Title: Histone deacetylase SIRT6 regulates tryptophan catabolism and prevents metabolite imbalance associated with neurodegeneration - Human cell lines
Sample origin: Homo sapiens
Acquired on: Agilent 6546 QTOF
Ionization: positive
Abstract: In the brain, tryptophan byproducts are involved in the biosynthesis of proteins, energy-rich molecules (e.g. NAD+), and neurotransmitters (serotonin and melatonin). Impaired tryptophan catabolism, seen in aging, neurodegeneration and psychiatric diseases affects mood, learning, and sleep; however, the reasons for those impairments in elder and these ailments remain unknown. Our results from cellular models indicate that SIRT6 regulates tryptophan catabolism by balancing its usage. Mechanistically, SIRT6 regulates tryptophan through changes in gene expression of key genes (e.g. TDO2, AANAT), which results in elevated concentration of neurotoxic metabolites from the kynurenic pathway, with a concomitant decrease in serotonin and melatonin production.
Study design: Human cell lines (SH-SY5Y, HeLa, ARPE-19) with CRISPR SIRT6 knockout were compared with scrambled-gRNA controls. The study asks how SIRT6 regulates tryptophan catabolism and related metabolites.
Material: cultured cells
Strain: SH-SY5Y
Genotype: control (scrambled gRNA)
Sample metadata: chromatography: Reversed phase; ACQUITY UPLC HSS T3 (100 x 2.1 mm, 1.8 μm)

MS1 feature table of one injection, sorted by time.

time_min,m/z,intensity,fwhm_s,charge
17.72,173.201,7.2e4,8,1
17.72,834.521,5.7e4,11,1
17.72,836.540,3.0e4,13,1
17.72,810.523,2.9e4,11,1
17.72,481.285,1.9e4,14,1
17.72,768.492,1.7e4,11,1
17.72,862.553,1.7e4,11,1
17.72,76.039,1.7e4,11,-
17.72,214.227,1.5e4,8,-
17.74,148.060,1.0e5,11,1
17.74,909.544,5.4e4,16,1
17.74,780.479,5.2e4,15,1
17.74,782.494,5.2e4,14,1
17.74,690.505,3.3e4,18,1
17.74,784.508,2.8e4,13,1
17.74,716.521,2.6e4,18,1
17.74,106.049,2.5e4,9,-
17.74,169.058,2.2e4,9,-
17.74,352.054,2.1e4,10,-
17.74,828.514,1.6e4,10,-
17.74,703.536,1.5e4,18,-
17.74,714.505,1.4e4,18,1
17.76,330.072,7.5e4,9,1
17.76,265.111,7.3e4,9,1
17.76,100.112,5.9e4,10,-
17.76,752.518,5.8e4,13,1
17.76,788.542,5.4e4,13,1
17.76,754.533,4.8e4,13,1
17.76,762.526,3.3e4,11,1
17.76,659.511,3.1e4,16,1
17.76,835.664,2.9e4,13,1
17.76,726.507,2.9e4,18,1
17.76,661.526,2.8e4,14,1
17.76,840.572,2.6e4,13,1
17.76,810.596,2.5e4,13,1
17.76,784.581,2.3e4,15,1
17.76,746.567,2.2e4,19,1
17.76,675.505,2.1e4,14,1
17.76,780.549,2.1e4,11,1
17.76,222.954,1.8e4,8,-
